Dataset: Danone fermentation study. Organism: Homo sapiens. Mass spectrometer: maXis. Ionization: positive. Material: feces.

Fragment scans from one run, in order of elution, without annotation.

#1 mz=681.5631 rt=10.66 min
681.563 999
365.134 434
337.105 245
678.420 103
679.530 92
366.137 84
325.219 59
403.256 57
651.953 51
226.957 49
679.444 49
679.570 40
243.938 31
366.254 31
585.408 29
373.266 25
226.120 24
308.205 24

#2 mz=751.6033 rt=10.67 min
751.603 999
725.823 122
725.486 108
749.587 51
226.950 44
725.135 42
749.507 37
709.386 36
724.814 35
749.465 35
748.481 29
465.335 28
748.832 27
325.207 25
741.169 25
748.774 24
692.570 23
749.828 23

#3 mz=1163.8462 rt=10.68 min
1163.845 999
771.541 146
226.950 124
772.548 96
789.587 69
397.274 66
362.924 60
430.927 48
790.547 44
358.274 31
1077.293 30
803.841 29
484.501 27
447.925 26
429.341 24
469.057 24
1160.172 23
202.163 22

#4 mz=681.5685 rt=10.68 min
681.562 999
365.134 422
337.103 168
366.142 90
678.461 56
338.107 49
679.540 39
678.410 38
158.966 33
679.429 30
677.401 26
429.103 26
678.787 23
404.263 22
665.444 22
343.220 21
677.447 20
409.257 19

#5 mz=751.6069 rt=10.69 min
751.606 999
725.483 86
725.153 78
725.824 60
726.172 52
749.558 50
748.506 38
226.950 37
749.501 35
471.313 34
726.502 31
724.816 24
158.962 22
706.839 21
748.547 21
255.205 19
325.209 19
709.366 19

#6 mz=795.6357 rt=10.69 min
795.631 999
793.491 82
792.038 45
226.948 35
793.625 30
485.287 21
496.332 19
247.130 19
248.160 18
90.980 17
525.857 15
325.220 14
467.297 14
438.293 14
758.019 13
380.235 13
158.962 12
409.266 12

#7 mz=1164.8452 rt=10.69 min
1164.853 999
771.559 170
397.271 162
789.573 72
772.546 70
226.951 58
430.915 44
398.283 43
773.561 35
243.942 33
256.961 32
415.286 32
772.477 30
498.901 28
814.518 28
866.674 27
893.739 27
472.915 25

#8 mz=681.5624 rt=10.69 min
681.561 999
365.135 288
337.106 186
678.414 85
226.947 81
679.551 60
679.455 46
663.458 41
371.254 36
369.237 33
338.105 29
679.411 26
366.148 25
631.405 19
651.435 17
668.194 17
367.226 16
635.139 16

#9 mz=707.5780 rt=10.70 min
707.578 999
705.466 314
705.795 249
365.133 179
704.972 110
705.556 102
704.470 78
226.954 69
704.549 69
430.910 55
705.716 55
705.947 49
366.139 45
704.826 41
705.100 39
690.813 37
158.963 36
296.989 35

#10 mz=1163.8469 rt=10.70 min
1163.847 999
226.949 126
771.554 109
397.275 83
772.549 64
357.277 36
789.556 31
1076.219 27
362.918 27
417.339 24
245.027 22
398.275 21
787.840 21
812.121 21
294.942 21
297.117 20
829.039 18
762.803 18

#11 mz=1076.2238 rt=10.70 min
1076.225 999
226.950 91
430.913 89
1052.710 76
1053.733 76
158.963 61
770.838 54
1074.237 49
867.689 47
265.960 43
1053.214 42
1000.690 41
979.700 40
641.156 38
1073.763 37
362.923 35
1047.698 35
1054.728 35

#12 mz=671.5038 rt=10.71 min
671.502 999
669.428 835
249.109 607
669.933 574
226.951 286
651.700 248
668.525 235
669.556 224
652.195 217
668.116 153
668.562 148
651.444 131
668.443 129
250.108 126
158.963 111
651.939 100
90.977 95
617.399 95

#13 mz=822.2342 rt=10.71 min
822.224 999
803.227 539
802.888 519
803.553 238
803.891 165
819.597 158
752.571 147
226.951 125
751.578 121
820.581 106
803.854 92
820.653 71
818.562 68
785.533 66
804.226 59
804.506 58
485.287 56
819.043 55

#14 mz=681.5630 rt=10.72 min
681.564 999
365.135 242
337.102 150
366.142 54
678.417 53
679.531 47
226.948 35
679.481 29
679.428 28
338.107 24
679.400 20
158.963 19
362.925 19
663.479 17
216.921 14
678.539 14
369.245 12
248.169 12

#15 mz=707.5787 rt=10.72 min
707.579 999
705.798 389
705.474 313
365.134 251
704.470 194
704.965 117
705.556 81
226.952 68
434.950 58
432.918 56
158.958 52
366.140 47
686.782 47
430.933 45
694.575 45
704.565 45
705.706 45
163.000 41

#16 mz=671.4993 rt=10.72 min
671.504 999
669.432 888
669.931 857
249.108 788
226.954 524
668.544 219
669.543 203
329.206 190
652.209 174
651.940 150
669.496 142
630.468 140
651.437 140
668.660 140
669.663 137
319.185 134
651.709 132
362.915 121

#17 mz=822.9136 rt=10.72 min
803.220 999
802.887 566
803.555 366
803.899 158
226.956 142
819.597 138
821.268 131
820.628 123
751.566 111
804.255 107
430.918 93
786.553 89
755.550 88
820.921 83
515.319 76
820.568 76
333.719 73
752.586 70

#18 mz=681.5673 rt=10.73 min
681.565 999
365.135 147
337.103 76
678.420 42
366.140 37
338.110 18
679.418 17
679.449 16
679.551 14
678.521 13
226.954 10
150.130 9
135.001 9
326.843 8
362.895 8
215.138 8
664.460 8
677.408 8

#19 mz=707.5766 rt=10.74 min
707.581 999
705.797 119
705.469 103
365.139 101
705.559 76
704.472 58
226.952 37
362.924 36
337.113 35
704.960 27
687.142 24
692.224 23
686.451 22
162.998 22
365.098 22
380.229 22
400.289 21
705.706 21

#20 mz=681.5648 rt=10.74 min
681.564 999
365.136 195
337.105 94
366.136 50
678.415 50
679.464 37
226.953 21
338.112 16
677.388 12
365.089 12
664.443 10
678.561 10
351.246 10
663.445 10
243.942 9
512.989 8
674.196 8
676.569 8

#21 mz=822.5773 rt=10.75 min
822.570 999
803.220 209
802.889 193
803.554 134
226.951 127
820.578 94
751.576 85
821.057 70
819.554 48
819.604 37
243.939 37
819.487 34
187.033 32
752.581 32
819.644 32
786.010 31
329.199 29
467.335 28

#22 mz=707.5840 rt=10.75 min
707.579 999
705.472 137
365.134 118
705.795 112
705.561 48
704.475 35
366.138 35
448.324 35
366.950 29
430.914 29
704.925 26
226.950 24
158.966 23
670.461 20
694.584 17
705.966 17
705.894 16
706.076 16

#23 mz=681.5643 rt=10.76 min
681.565 999
365.136 202
337.103 54
366.143 41
678.409 38
679.459 24
666.202 23
679.521 19
679.422 17
678.544 14
338.103 14
226.953 13
158.962 12
663.451 12
576.555 11
366.107 10
678.471 10
383.117 10

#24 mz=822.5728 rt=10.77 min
822.569 999
803.221 199
803.549 183
802.890 168
819.616 93
820.581 88
820.923 86
820.554 72
803.900 70
226.949 68
821.042 56
806.556 53
554.375 48
751.582 44
655.548 42
564.373 39
753.583 38
797.860 38

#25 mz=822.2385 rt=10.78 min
822.230 999
803.221 242
802.891 241
820.582 96
820.517 83
803.554 74
683.501 66
226.950 65
804.224 63
325.212 52
819.482 48
819.649 42
818.603 37
554.880 37
819.609 36
785.531 34
802.189 30
447.298 30

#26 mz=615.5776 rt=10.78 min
615.583 999
226.954 132
611.892 129
612.398 91
549.478 86
382.897 57
337.097 53
412.068 46
612.880 46
328.236 45
613.471 45
573.359 38
612.923 37
136.015 36
327.228 36
612.773 36
613.523 34
500.983 33

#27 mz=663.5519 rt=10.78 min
663.554 999
661.457 240
661.794 146
362.927 137
226.951 130
660.535 111
430.910 95
661.537 81
661.574 79
661.933 67
660.577 65
648.581 59
380.339 55
396.202 50
365.137 48
571.869 44
421.220 43
496.225 43

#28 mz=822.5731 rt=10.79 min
822.569 999
683.501 145
802.882 129
803.219 106
819.469 88
820.571 70
226.949 63
325.213 61
785.515 61
803.549 59
820.473 48
819.596 45
684.503 43
821.042 42
820.943 40
803.890 34
812.539 32
819.644 28

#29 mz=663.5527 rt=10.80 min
663.551 999
661.451 212
158.963 197
226.954 162
660.559 144
661.784 136
362.924 118
430.913 108
661.503 108
661.566 105
319.188 103
365.132 61
90.978 60
256.959 60
661.716 53
661.112 51
496.286 50
311.289 46

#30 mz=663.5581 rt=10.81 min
663.555 999
226.954 240
158.966 137
660.569 122
661.454 104
90.977 86
661.543 79
362.923 78
380.329 47
661.782 43
639.007 41
524.806 39
190.970 38
660.341 38
256.949 36
660.505 36
258.735 33
381.339 32

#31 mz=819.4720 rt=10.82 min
683.498 999
819.479 988
684.502 522
325.212 192
816.049 180
815.611 178
803.562 172
403.256 167
226.950 152
816.609 150
815.540 149
802.903 136
816.560 126
565.419 125
525.857 119
383.873 114
438.291 112
681.480 110

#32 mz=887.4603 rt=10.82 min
683.495 999
861.265 708
860.929 521
861.602 513
684.506 364
819.481 356
887.470 323
226.951 262
861.950 260
325.206 246
885.681 210
751.481 191
861.904 185
820.491 183
403.261 177
885.663 163
883.667 149
883.706 140

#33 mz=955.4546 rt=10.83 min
683.505 999
684.503 509
820.484 423
955.457 400
158.964 340
819.482 333
226.948 276
325.214 196
615.581 196
953.706 173
685.507 170
951.693 170
403.245 146
616.591 146
822.641 133
953.648 130
951.751 123
802.871 120

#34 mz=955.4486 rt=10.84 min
683.501 999
226.955 617
684.500 402
819.469 320
325.210 285
955.456 272
90.976 217
953.710 190
158.965 140
685.505 135
365.138 130
616.586 127
191.105 120
951.701 120
873.086 112
952.678 110
952.734 110
370.373 107

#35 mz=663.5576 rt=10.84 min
663.553 999
226.951 155
661.788 134
661.455 127
158.964 82
660.593 57
661.507 54
661.419 52
660.521 46
283.258 41
349.201 39
596.992 38
252.965 37
380.326 37
661.584 37
557.627 36
319.189 34
366.145 33

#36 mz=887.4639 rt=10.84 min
861.596 999
861.260 773
683.504 659
684.501 463
860.922 453
819.477 396
887.464 313
861.932 270
226.948 243
883.684 206
403.262 161
885.688 152
820.473 144
325.216 142
884.640 115
885.403 115
862.273 105
884.948 105

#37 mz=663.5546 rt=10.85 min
663.553 999
226.951 163
661.450 126
661.791 113
362.927 110
660.570 92
661.531 57
158.966 44
647.428 34
175.131 32
438.408 31
571.077 31
651.777 29
661.404 27
661.929 24
258.971 24
294.947 23
430.901 23

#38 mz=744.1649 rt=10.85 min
725.508 999
744.164 934
676.583 928
726.160 489
725.830 400
226.952 339
742.507 315
677.589 287
678.599 255
455.307 223
741.507 205
401.242 179
456.314 179
740.575 163
742.569 160
741.561 158
403.246 153
741.598 150

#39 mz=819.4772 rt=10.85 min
683.503 999
815.555 724
819.482 704
684.500 480
748.585 362
615.579 342
325.210 338
816.033 338
815.042 295
817.645 275
751.591 228
326.216 212
786.017 197
786.560 193
713.055 189
817.600 189
748.640 185
409.775 181

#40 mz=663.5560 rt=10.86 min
663.553 999
661.783 155
226.947 150
661.453 120
430.918 88
311.295 53
660.574 52
661.561 47
661.522 45
256.962 37
362.926 31
660.525 30
651.824 25
158.962 23
661.373 21
652.163 21
320.182 20
319.180 20

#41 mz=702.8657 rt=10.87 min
226.950 999
158.964 442
430.913 422
498.901 238
362.932 182
699.471 163
698.956 151
90.975 145
309.276 141
699.967 118
699.544 105
634.876 88
226.914 86
387.261 86
294.942 79
365.141 75
700.985 74
227.953 71

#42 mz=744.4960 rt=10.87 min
744.499 999
725.830 368
725.491 226
226.952 208
676.584 158
362.927 149
726.158 145
741.578 142
150.126 140
676.456 130
677.584 109
742.477 93
742.619 82
90.976 75
724.820 74
609.486 70
683.491 68
725.159 66

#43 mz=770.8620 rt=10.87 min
226.950 999
362.925 294
158.967 259
430.910 226
744.496 200
768.853 199
498.900 171
744.849 160
566.883 140
634.871 130
725.497 130
767.606 128
90.975 116
725.841 109
753.512 87
502.936 85
767.492 81
431.921 69

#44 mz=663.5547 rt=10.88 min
663.554 999
661.457 89
226.949 78
661.789 69
158.964 68
430.916 57
362.925 56
660.577 51
661.576 39
311.304 35
651.689 35
381.326 30
661.392 28
90.976 24
524.834 23
593.595 22
661.522 22
101.070 21

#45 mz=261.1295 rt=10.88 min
261.130 999
245.153 40
259.055 24
206.118 16
189.087 15
180.172 14
219.114 14

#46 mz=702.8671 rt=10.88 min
226.951 999
430.914 545
158.962 230
362.928 226
699.553 225
698.958 152
498.903 138
566.886 137
699.480 135
90.977 123
431.910 108
700.470 108
700.554 107
309.281 105
699.977 99
681.480 77
365.131 75
677.120 71

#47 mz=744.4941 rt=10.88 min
744.501 999
725.497 405
726.170 285
725.828 221
226.952 191
742.862 132
741.605 107
726.496 103
741.559 97
740.583 92
469.929 89
609.478 84
676.461 81
429.260 80
362.930 79
401.227 75
742.500 75
472.906 68

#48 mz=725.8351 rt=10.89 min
725.835 999
685.439 144
686.445 78
723.567 30
724.177 26
226.952 24
709.483 20
723.611 17
722.500 16
158.964 15
666.657 15
687.447 15
362.926 14
447.300 13
722.747 13
322.210 13
705.790 13

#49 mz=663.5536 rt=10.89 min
663.555 999
226.950 112
661.448 89
661.798 71
362.923 51
661.515 46
660.565 41
311.294 29
430.921 24
101.070 20
661.585 19
363.194 19
551.325 19
283.269 16
337.110 16
661.705 16
162.984 15
381.335 15

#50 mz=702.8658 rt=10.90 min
226.951 999
430.911 401
158.963 302
362.929 148
699.469 138
498.892 112
294.937 110
700.555 102
699.962 97
365.134 75
566.891 72
700.470 72
701.107 67
698.946 66
249.250 61
337.115 58
700.523 58
669.428 53

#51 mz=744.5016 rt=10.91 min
744.497 999
725.832 322
725.504 230
226.949 211
741.612 102
726.177 97
741.569 96
362.924 91
309.280 78
742.502 74
742.837 66
678.497 57
741.494 56
703.514 55
676.450 52
430.914 51
740.520 50
150.130 46

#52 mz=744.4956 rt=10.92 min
744.498 999
725.837 285
725.507 187
226.951 132
726.177 124
742.845 112
742.484 99
742.532 92
741.570 83
158.957 74
742.448 67
678.460 63
726.511 54
725.159 52
741.983 51
150.134 50
610.861 50
676.452 47

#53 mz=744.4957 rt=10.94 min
744.496 999
725.838 272
725.487 170
226.949 129
741.560 110
742.573 83
742.523 78
742.470 71
703.526 69
726.171 69
676.460 65
443.285 57
726.494 56
474.935 52
726.305 51
333.210 43
676.588 42
742.004 42

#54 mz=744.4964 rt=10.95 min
744.499 999
725.834 214
226.953 159
725.501 130
703.533 111
676.459 84
742.588 65
741.499 59
401.225 58
742.847 58
90.977 56
725.140 56
726.171 55
726.508 52
313.198 36
724.811 36
485.665 34
678.459 33

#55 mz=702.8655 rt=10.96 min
226.952 999
430.912 682
158.964 420
362.925 283
698.963 176
498.893 161
699.449 129
566.894 121
699.990 103
699.547 102
294.932 95
669.429 91
387.248 76
365.139 66
431.914 63
394.879 59
90.975 50
498.953 47

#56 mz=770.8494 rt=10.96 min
226.951 999
430.914 327
498.901 317
158.965 230
362.931 170
745.179 164
744.505 147
566.892 135
744.843 119
634.881 90
294.939 60
632.555 58
767.581 53
633.562 51
725.486 51
769.191 49
744.136 48
768.662 48

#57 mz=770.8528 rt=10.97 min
226.951 999
430.915 373
158.966 331
498.903 317
362.928 292
744.494 277
566.891 211
744.837 198
744.158 174
634.870 136
725.845 128
767.860 96
703.529 94
227.958 85
769.179 77
745.153 74
419.264 72
294.936 67

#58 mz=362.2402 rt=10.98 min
362.241 999
226.951 719
90.976 486
158.963 439
227.949 61
360.357 47
164.080 36
108.986 31
226.907 23
314.967 22
228.951 19
223.981 18
226.212 18
324.359 18
161.022 17
163.074 16
159.967 15
288.155 15

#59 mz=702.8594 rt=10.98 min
226.950 999
430.913 641
362.927 270
158.965 235
498.899 143
699.974 117
634.876 78
294.938 76
566.859 74
566.898 68
699.473 68
700.441 64
431.920 63
699.555 63
365.134 62
227.960 54
387.247 50
419.260 50

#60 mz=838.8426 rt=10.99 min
226.949 999
566.889 319
158.966 260
362.925 176
430.914 175
702.859 142
634.878 127
498.898 113
294.943 72
703.538 67
822.570 66
227.957 60
770.854 57
836.382 53
822.918 45
836.921 41
173.081 39
500.971 39

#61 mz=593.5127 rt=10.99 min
593.514 999
226.953 98
310.309 88
590.380 82
265.953 79
309.331 77
591.493 74
590.759 69
311.313 68
123.855 60
327.339 60
365.131 54
118.966 50
550.702 50
188.031 49
269.132 47
574.549 47
184.884 46

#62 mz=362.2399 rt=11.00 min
362.240 999
226.951 287
90.975 251
158.962 219
360.355 19
91.981 17
227.951 16
344.239 16
225.209 13
360.194 13
99.120 13
214.011 10
159.973 10
307.711 9
268.305 8
176.974 7
227.231 7
243.096 7

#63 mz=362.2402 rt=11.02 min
362.240 999
226.951 195
90.976 167
158.963 159
360.330 11
360.378 10
197.188 8
188.119 8
91.977 7
225.037 7
268.301 7
91.052 7
360.224 6
163.071 6
226.911 5
356.098 5
263.118 5

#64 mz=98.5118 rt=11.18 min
96.009 999
87.004 627
90.947 144
77.998 109
97.008 93
89.007 54
96.868 44
96.989 40
74.952 34
88.004 32
80.973 30
96.100 23

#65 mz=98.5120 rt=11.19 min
96.009 999
87.004 830
97.009 120
90.947 103
77.999 85
86.007 54
79.000 23

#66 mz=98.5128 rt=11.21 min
96.010 999
87.005 769
97.010 187
88.004 114
78.001 70
88.952 62
90.949 62
95.011 46
88.068 33

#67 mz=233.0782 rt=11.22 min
233.076 999
211.939 408
170.913 188
209.062 163
212.942 108
229.948 108
209.946 95
184.936 90
210.935 88
149.938 83
219.058 80
195.879 73
210.958 73
215.025 73
215.906 73
206.937 68
192.948 65
203.000 65

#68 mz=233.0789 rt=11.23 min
233.078 999
211.937 229
188.925 152
131.972 124
223.942 87
170.914 77
105.040 75
209.998 73
191.937 69
129.976 67
209.938 61
225.906 59
115.971 57
164.914 57
170.952 55
97.104 53
132.975 51
189.041 49

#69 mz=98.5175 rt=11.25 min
87.004 999
96.009 701
97.010 277
90.947 151
77.999 142
87.110 115
88.006 105
86.006 43
88.955 41
80.975 37

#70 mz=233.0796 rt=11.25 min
233.077 999
211.939 239
228.953 231
170.915 186
193.933 164
188.925 122
208.013 117
99.012 109
210.062 81
210.960 81
205.932 78
206.940 75
107.072 72
215.019 70
229.936 70
153.063 64
157.004 64
190.982 64

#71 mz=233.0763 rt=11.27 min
233.077 999
211.941 232
193.928 190
188.925 143
221.959 112
198.887 71
227.944 71
209.953 67
209.127 65
149.937 62
209.063 62
186.911 60
163.886 58
77.041 56
149.988 54
152.901 54
167.961 54
206.934 54

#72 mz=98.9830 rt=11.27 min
96.009 999
98.984 936
87.005 928
90.949 160
77.999 150
97.007 91
87.098 49

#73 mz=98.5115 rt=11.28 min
96.010 999
87.004 660
77.999 47
86.005 42
97.009 42
89.994 26
90.948 26
88.005 23
88.947 22
81.935 21
79.013 21

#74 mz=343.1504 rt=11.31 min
163.074 999
105.035 294
300.853 93
296.871 90
328.248 88
106.032 74
338.821 71
244.864 69
287.311 66
300.884 66
299.345 64
267.883 62
272.862 62
296.811 62
278.872 59
282.101 59
218.855 52
339.161 52
